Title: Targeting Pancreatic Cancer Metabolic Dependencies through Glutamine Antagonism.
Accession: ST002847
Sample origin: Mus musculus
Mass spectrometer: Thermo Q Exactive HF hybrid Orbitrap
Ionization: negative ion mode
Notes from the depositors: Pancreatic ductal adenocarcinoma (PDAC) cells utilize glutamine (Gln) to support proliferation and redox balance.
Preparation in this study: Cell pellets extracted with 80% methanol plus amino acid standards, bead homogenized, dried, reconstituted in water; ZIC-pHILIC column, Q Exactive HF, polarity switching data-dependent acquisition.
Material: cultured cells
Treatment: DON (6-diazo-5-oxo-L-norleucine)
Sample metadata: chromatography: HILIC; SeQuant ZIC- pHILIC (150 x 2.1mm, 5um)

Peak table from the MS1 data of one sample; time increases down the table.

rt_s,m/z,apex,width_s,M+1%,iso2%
650,121.9907,1.7e5,14,-,-
650,211.0004,1.5e5,11,-,-
650,122.0121,1.2e5,7,-,-
650,96.9861,1.2e5,19,-,-
650,72.9419,1.1e5,16,-,-
650,121.9673,1.1e5,10,-,-
650,78.0739,1.1e5,9,-,-
650,211.0829,9.7e4,14,-,-
650,268.9004,9.1e4,21,-,-
650,338.0187,7.5e4,9,-,-
650,226.0473,6.5e4,19,-,-
650,276.0563,5.7e4,30,-,-
650,293.9793,5.3e4,10,-,-
650,168.0425,4.5e4,11,-,-
650,87.9713,4.0e4,15,-,-
650,142.9714,3.7e4,16,-,-
650,78.0511,3.3e4,18,-,-
650,140.9744,3.2e4,13,-,-
650,122.0217,3.0e4,30,-,-
650,193.9782,2.9e4,14,-,-
650,197.9724,2.7e4,15,-,-
651,549.1728,1.6e5,13,20,33
651,121.9900,1.6e5,11,-,-
651,487.9562,9.8e4,8,-,-
651,89.0422,6.9e4,11,-,-
651,78.0847,6.8e4,8,-,-
651,122.0133,6.5e4,11,-,-
651,294.1616,6.1e4,11,-,-
651,168.0418,6.0e4,13,-,-
651,152.9950,5.7e4,12,-,-
651,274.1768,5.4e4,11,-,-
651,78.0625,5.4e4,12,-,-
651,78.0780,5.1e4,19,-,-
651,135.0294,4.9e4,17,-,-
651,89.0383,4.7e4,14,-,-
651,121.9879,4.3e4,10,-,-
651,122.0004,4.0e4,11,-,-
651,806.2744,3.9e4,12,-,-
651,130.0495,3.7e4,20,-,-
651,122.0343,3.7e4,11,-,-
651,121.9645,3.7e4,17,-,-
651,129.0179,3.6e4,22,-,-
651,78.0963,3.5e4,37,-,-
651,607.1321,3.5e4,14,-,-
651,221.0464,3.4e4,13,-,-
651,195.9753,3.3e4,22,-,-
651,212.9279,3.1e4,8,-,-
651,122.0235,3.1e4,25,-,-
651,78.0495,3.0e4,7,-,-
653,142.0245,2.1e5,26,-,-
653,122.0117,1.5e5,7,-,-
653,154.0953,1.4e5,21,-,-
653,121.9684,1.4e5,7,-,-
653,299.0236,1.1e5,16,-,-
653,78.0608,7.3e4,10,-,-
653,78.0948,6.4e4,7,-,-
653,294.1593,6.2e4,10,-,-
653,417.1784,6.0e4,23,-,-
653,142.0495,4.7e4,32,-,-
653,98.9831,4.3e4,26,-,-
653,78.0799,4.1e4,17,-,-
653,121.9457,3.8e4,14,-,-
653,127.0136,3.7e4,31,-,-
653,78.0512,3.7e4,10,-,-
653,298.0276,3.5e4,13,-,-
653,794.5446,3.3e4,23,-,-
653,156.0656,3.2e4,26,-,-
653,403.1932,3.1e4,8,-,-
655,78.0856,1.3e5,7,-,-
655,78.0739,1.3e5,5,-,-
655,177.0395,1.1e5,13,-,-
655,166.0378,1.0e5,10,-,-
655,78.0969,5.2e4,13,-,-
655,98.9476,4.9e4,32,-,-
655,293.9770,4.7e4,13,-,-
655,137.0340,3.8e4,20,-,-
655,170.0451,3.3e4,19,-,-
655,185.0560,3.1e4,17,-,-
655,307.1140,3.1e4,13,-,-
655,487.7834,2.7e4,14,-,-
656,154.0264,1.8e5,12,-,-
656,122.0157,1.4e5,18,-,-
656,78.0633,1.4e5,8,-,-
656,96.9513,1.3e5,17,-,-
656,78.0752,1.3e5,13,-,-
656,242.1456,1.2e5,12,-,-
656,218.0771,1.1e5,20,-,-
656,487.9677,9.9e4,14,-,-
656,159.0649,9.3e4,21,-,-
656,173.0808,9.2e4,15,-,-
656,72.0078,8.1e4,11,-,-
656,127.9825,7.2e4,17,-,-
656,68.9946,6.5e4,16,-,-
656,130.0341,6.4e4,10,-,-
656,307.2635,5.8e4,23,-,-
656,121.9487,4.7e4,14,-,-
656,171.0652,4.7e4,16,-,-
656,170.9643,4.7e4,16,-,-
656,152.8706,4.5e4,14,-,-
656,105.0178,4.3e4,25,-,-
656,171.0451,4.1e4,22,-,-
656,155.0581,4.1e4,13,-,-
656,214.2881,3.9e4,16,-,-
656,181.0270,3.7e4,10,-,-
656,74.0120,3.5e4,11,-,-
656,168.0349,3.3e4,10,-,-
656,110.0709,3.3e4,17,-,-
656,241.0709,3.0e4,16,-,-
656,190.0138,3.0e4,10,-,-
656,78.0410,2.8e4,14,-,-
658,116.0339,1.3e5,17,-,-
658,121.9706,1.2e5,7,-,-
658,78.0640,9.9e4,19,-,-
658,157.0496,8.6e4,16,-,-
658,307.0593,8.2e4,14,-,-
658,187.0964,7.4e4,21,-,-
658,112.9979,7.3e4,17,-,-
658,78.0875,7.0e4,7,-,-
658,112.0503,6.0e4,12,-,-
658,142.0502,5.6e4,9,-,-
658,170.9655,5.2e4,14,-,-
658,319.0982,5.2e4,16,-,-
658,73.0283,4.8e4,20,-,-
658,318.0413,4.8e4,13,-,-
658,157.0612,4.4e4,29,-,-
658,121.9980,4.4e4,26,-,-
658,78.0532,4.4e4,11,-,-
658,172.0088,4.3e4,23,-,-
658,164.0706,4.1e4,24,-,-
658,78.0809,4.0e4,19,-,-
658,201.1127,3.9e4,11,-,-
658,293.1748,3.7e4,13,-,-
658,176.0555,3.2e4,19,-,-
658,257.0979,3.1e4,22,-,-
658,122.0374,2.9e4,14,-,-
658,154.8679,2.9e4,19,-,-
658,241.2163,2.8e4,78,-,-
660,165.0394,1.6e5,12,-,-
660,121.9923,1.3e5,11,-,-
660,88.0544,1.2e5,18,-,-
660,122.0147,1.0e5,9,-,-
660,346.1747,9.2e4,9,-,-
660,93.0443,9.0e4,14,-,-
660,162.0756,8.6e4,14,-,-
660,116.0344,7.5e4,12,-,-
660,187.0602,5.8e4,14,-,-
660,185.0809,5.0e4,45,-,-
660,161.0437,4.9e4,15,-,-
660,157.1220,4.8e4,16,-,-
660,78.0977,4.6e4,10,-,-
660,89.0082,4.6e4,30,-,-
660,322.0938,4.6e4,9,-,-
660,77.0273,4.5e4,13,-,-
660,94.9964,4.4e4,11,-,-
660,89.0386,4.4e4,33,-,-
660,98.9837,4.2e4,23,-,-
660,98.9480,4.0e4,16,-,-
660,156.0290,4.0e4,14,-,-
660,129.0543,3.9e4,32,-,-
660,201.1122,3.6e4,15,-,-
661,163.1096,1.9e5,21,-,-
661,194.9995,1.8e5,16,-,-
661,75.0076,1.7e5,29,-,-
661,306.0993,1.3e5,8,-,-
661,78.0869,1.1e5,10,-,-
661,121.9714,1.1e5,9,-,-
661,298.1135,1.0e5,11,-,-
661,78.0647,1.0e5,8,-,-
661,78.0757,9.7e4,6,-,-
661,160.8412,8.8e4,14,-,-
661,603.1571,7.5e4,11,-,-
661,260.9795,6.7e4,12,-,-
661,258.9813,6.2e4,20,-,-
661,135.0298,5.6e4,15,-,-
661,78.0528,5.1e4,14,-,-
661,87.0439,4.2e4,19,-,-
661,115.0386,4.2e4,35,-,-
661,541.0562,3.8e4,12,-,-
661,254.2199,3.6e4,41,-,-
661,167.8363,3.3e4,13,-,-
661,318.0755,3.2e4,13,-,-
663,282.2510,1.9e5,68,-,-
663,114.0547,1.6e5,49,-,-
663,496.1591,1.6e5,13,30,-
663,121.9942,1.3e5,14,-,-
663,179.0555,1.3e5,12,-,-
663,159.0655,1.2e5,7,-,-
663,197.8070,1.2e5,14,-,-
663,237.1236,1.1e5,26,-,-
663,383.0986,1.0e5,12,-,-
663,303.2321,9.5e4,43,19,-
663,173.0814,9.2e4,10,-,-
663,215.0101,9.1e4,14,-,-
663,121.9956,9.1e4,6,-,-
663,181.0278,9.0e4,10,-,-
663,78.0878,9.0e4,9,-,-
663,78.0653,8.2e4,6,-,-
663,121.9733,8.1e4,6,-,-
663,88.0027,8.1e4,16,-,-
663,177.0401,7.9e4,4,-,-
663,78.0891,7.4e4,11,-,-
663,78.0767,7.2e4,6,-,-
663,195.9991,7.2e4,92,-,-
663,279.2320,6.7e4,33,-,-
663,347.0521,6.6e4,12,-,-
663,100.0552,6.5e4,12,-,-
663,309.2788,6.3e4,30,-,-
663,161.0448,6.3e4,24,-,-
663,305.2475,5.8e4,39,-,-
663,329.1230,5.8e4,38,-,-
663,238.1076,5.7e4,42,-,-
663,334.0707,5.3e4,10,-,-
663,138.8587,5.3e4,26,-,-
663,78.0986,5.2e4,9,-,-
663,157.0603,5.1e4,21,-,-
663,140.0703,5.1e4,79,-,-
663,171.8305,4.8e4,14,-,-
663,98.0233,4.8e4,27,-,-
663,406.0100,4.8e4,12,-,-
663,221.0310,4.5e4,19,-,-
663,126.0295,4.5e4,23,-,-
663,121.9971,4.3e4,12,-,-
663,111.0186,4.3e4,24,-,-
663,78.0666,4.1e4,16,-,-
663,201.0759,4.1e4,13,-,-
663,122.0046,4.0e4,27,-,-
663,171.0652,3.9e4,10,-,-
663,189.0761,3.8e4,27,-,-
663,130.0502,3.5e4,12,-,-
663,99.0075,3.3e4,10,-,-
663,78.0993,2.9e4,25,-,-
664,404.0130,1.5e5,12,-,-
664,121.9932,1.4e5,15,-,-
664,195.8099,8.8e4,14,-,-
664,78.0762,7.7e4,16,-,-
664,199.8040,5.2e4,14,-,-
664,374.1560,4.0e4,9,-,-
666,170.9961,2.1e5,9,-,-
666,345.9368,1.3e5,14,-,-
666,309.1083,5.3e4,28,-,-
666,196.0639,5.2e4,9,-,-
666,82.9529,4.7e4,35,-,-
666,134.0456,4.6e4,16,-,-
666,162.0758,3.8e4,8,-,-
666,502.0092,2.9e4,8,-,-
667,424.0315,1.8e5,11,13,-
667,126.9037,1.6e5,49,-,-
667,540.0519,1.4e5,15,-,-
667,346.1704,1.3e5,13,-,-
667,382.5490,1.2e5,18,27,-
667,693.1160,8.1e4,8,-,-
667,662.0995,7.2e4,14,-,-
667,406.0214,4.3e4,11,-,-
667,204.0327,4.2e4,10,-,-
667,111.0078,3.4e4,12,-,-
668,132.8940,5.4e4,28,-,-
668,297.2423,3.4e4,25,-,-
668,115.0389,2.9e4,12,-,-
670,88.0539,1.4e5,26,-,-
670,766.1048,5.8e4,18,32,-
670,137.0231,4.8e4,26,-,-
670,487.9765,4.1e4,5,-,-
670,248.0226,3.6e4,14,-,-
671,89.0424,8.9e4,24,-,-
671,368.0365,4.7e4,13,-,-
671,305.0636,3.7e4,12,-,-
672,88.0544,1.2e5,10,-,-
672,216.9726,6.9e4,9,-,-
672,134.8364,3.9e4,11,-,-
672,157.0501,3.7e4,12,-,-
672,91.0055,3.2e4,9,-,-
673,166.0917,3.3e4,40,-,-
673,164.0707,3.2e4,73,-,-
675,217.0883,6.0e4,13,-,-
675,157.1226,5.9e4,21,-,-
675,163.1108,5.0e4,10,-,-
675,140.0131,3.8e4,13,-,-
675,132.8949,3.3e4,13,-,-
675,96.9516,2.7e4,13,-,-
676,214.9757,2.1e5,12,-,-
676,88.0245,1.3e5,9,-,-
676,202.0823,5.2e4,14,-,-
676,121.9704,4.8e4,8,-,-
676,154.9459,4.6e4,19,-,-
676,167.0565,3.2e4,13,-,-
677,172.9568,1.5e5,6,-,-
677,132.8395,3.9e4,11,-,-
677,199.1694,3.6e4,43,-,-
677,348.0780,3.4e4,18,-,-
677,295.0062,3.1e4,18,-,-
678,215.0903,1.9e5,12,-,-
678,293.0093,8.4e4,14,-,-
678,366.1077,6.6e4,13,-,-
678,128.0607,4.8e4,9,-,-
678,78.0643,4.6e4,9,-,-
678,360.0097,3.2e4,18,-,-
678,169.0978,2.7e4,24,-,-
680,179.0553,1.7e5,12,-,-
680,101.0230,1.1e5,25,-,-
680,131.0449,8.8e4,12,-,-
680,143.0336,5.4e4,49,-,-
680,293.0179,3.6e4,9,-,-
680,95.0123,2.8e4,10,-,-
680,140.0141,2.7e4,8,-,-
681,231.0436,1.6e5,12,-,-
681,361.0059,1.1e5,17,-,-
681,78.0642,6.2e4,16,-,-
681,215.0661,5.5e4,13,-,-
681,154.9464,5.0e4,37,-,-
681,78.0763,4.3e4,17,-,-
681,120.0111,4.0e4,11,-,-
681,91.0370,3.2e4,23,-,-
681,123.9264,3.1e4,15,-,-
681,482.1233,3.1e4,8,-,-
682,85.0282,8.5e4,20,-,-
682,153.0662,2.9e4,24,-,-
684,108.0111,2.1e5,8,-,-
684,241.0109,1.6e5,10,-,-
684,223.7975,9.9e4,163,-,-
684,114.9004,7.2e4,65,-,-
684,288.0746,6.5e4,8,-,-
684,78.0629,5.8e4,6,-,-
684,175.0601,3.5e4,46,-,-
685,121.9926,8.6e4,7,-,-
685,78.0748,5.6e4,7,-,-
685,632.2017,4.5e4,19,-,-
685,578.1188,3.8e4,9,-,-
685,123.8757,3.5e4,78,-,-
685,121.9897,3.1e4,7,-,-
685,153.0652,3.1e4,15,-,-
685,251.0581,2.7e4,15,-,-
685,123.0602,2.7e4,20,-,-
687,121.0038,1.6e5,13,12,-
687,121.0519,1.5e5,12,-,-
687,94.9625,9.7e4,16,-,-
687,122.0151,7.3e4,11,-,-
687,350.0391,5.7e4,14,-,-
687,325.1244,4.3e4,8,-,-
687,77.9684,4.0e4,8,-,-
687,443.1390,3.1e4,16,-,-
687,129.0543,3.1e4,41,-,-
687,275.0880,2.9e4,15,-,-
687,78.0526,2.8e4,10,-,-
688,121.9934,1.1e5,6,-,-
688,78.0873,8.7e4,7,-,-
688,122.0180,5.8e4,7,-,-
688,487.9670,4.9e4,11,-,-
688,657.1224,4.1e4,12,-,-
688,173.0444,4.0e4,49,-,-
689,121.9712,8.6e4,11,-,-
689,145.0495,5.7e4,43,-,-
689,344.0314,4.4e4,16,-,-
689,167.0426,4.3e4,16,-,-
689,239.1393,3.4e4,69,-,-
689,160.0058,3.3e4,15,-,-
689,78.0985,2.8e4,10,-,-
691,635.1393,1.7e5,11,25,-
691,121.0046,1.5e5,11,-,-
691,122.0160,9.7e4,8,-,-
691,78.0645,8.5e4,8,-,-
691,167.0432,5.7e4,16,-,-
691,157.0497,4.2e4,14,-,-
691,116.0343,3.9e4,7,-,-
691,91.0054,3.9e4,9,-,-
691,143.0455,3.6e4,10,-,-
691,78.9657,3.3e4,37,-,-
691,121.9999,2.7e4,17,-,-
691,166.0154,2.7e4,24,-,-
692,613.1581,1.4e5,11,32,-
692,74.0236,1.1e5,12,-,-
692,94.9964,9.9e4,24,-,-
692,78.0757,8.6e4,6,-,-
692,121.9712,8.2e4,8,-,-
692,122.0149,7.9e4,12,-,-
692,210.0875,5.0e4,17,-,-
692,167.0567,4.2e4,18,-,-
692,263.0084,3.7e4,12,-,-
692,168.0492,3.2e4,21,-,-
692,179.0453,2.9e4,16,-,-
693,254.0776,1.3e5,15,10,-
693,79.9561,1.2e5,5,-,-
693,78.0874,7.9e4,9,-,-
693,89.0414,6.0e4,9,-,-
693,446.0892,4.9e4,15,-,-
693,228.0980,4.6e4,13,-,-
693,177.0330,4.4e4,13,-,-
693,806.5884,4.0e4,44,-,-
693,323.0274,3.4e4,16,-,-
693,307.2426,3.0e4,13,-,-
693,143.1063,3.0e4,33,-,-
693,78.0532,3.0e4,7,-,-
693,304.9164,2.9e4,19,-,-
693,305.2494,2.9e4,11,-,-
693,185.0558,2.8e4,6,-,-
695,127.8960,1.2e5,92,-,-
695,306.9806,7.9e4,15,-,-
695,157.1224,5.3e4,28,-,-
695,302.0989,4.6e4,14,-,-
695,299.0243,4.6e4,10,-,-
695,91.0050,4.2e4,52,-,-
